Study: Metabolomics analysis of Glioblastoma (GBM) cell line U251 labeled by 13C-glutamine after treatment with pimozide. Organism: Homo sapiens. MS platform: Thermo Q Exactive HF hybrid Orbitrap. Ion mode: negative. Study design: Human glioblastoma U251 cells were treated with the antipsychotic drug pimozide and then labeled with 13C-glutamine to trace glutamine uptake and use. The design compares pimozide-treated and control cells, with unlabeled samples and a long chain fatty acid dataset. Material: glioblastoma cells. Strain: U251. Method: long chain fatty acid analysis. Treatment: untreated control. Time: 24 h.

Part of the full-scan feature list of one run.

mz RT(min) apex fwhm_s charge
421.219 12.89 6.3e4 3 -
356.206 12.90 9.1e4 3 -
325.275 12.90 7.8e4 9 -
375.276 12.91 8.7e4 3 -
391.306 12.91 6.2e4 3 -
361.260 12.91 8.0e4 3 -
414.323 12.91 5.7e4 3 -
535.305 12.92 8.0e4 5 -
391.271 12.93 2.9e5 3 1
405.286 12.93 1.8e5 3 -
253.219 12.93 1.1e5 3 -
407.263 12.94 2.5e5 7 1
375.254 12.94 3.3e5 3 1
298.247 12.94 1.9e5 9 -
285.244 12.95 9.9e4 5 -
418.296 12.95 1.1e5 3 -
301.218 12.96 8.6e4 3 -
560.308 12.96 6.1e4 6 -
388.252 12.96 5.8e4 5 -
341.270 12.96 2.3e5 3 1
429.286 12.97 2.5e5 3 1
706.432 12.97 1.7e5 11 1
481.401 12.97 1.4e5 3 1
303.197 12.97 1.0e5 3 -
625.338 12.97 6.8e4 7 -
537.364 12.97 6.6e4 3 1
551.380 12.97 5.5e4 2 -
295.228 12.97 1.2e5 4 1
559.305 12.97 1.8e5 6 -
490.330 12.97 1.7e5 6 -
269.212 12.98 1.6e5 5 1
552.367 12.99 8.9e4 3 1
419.301 13.00 1.0e5 4 1
255.176 13.01 3.0e5 7 1
447.275 13.01 9.1e4 3 1
461.289 13.01 6.3e4 2 -
532.341 13.02 2.2e5 3 1
556.343 13.03 1.6e5 3 1
435.311 13.03 7.3e4 3 -
367.298 13.04 1.1e5 3 1
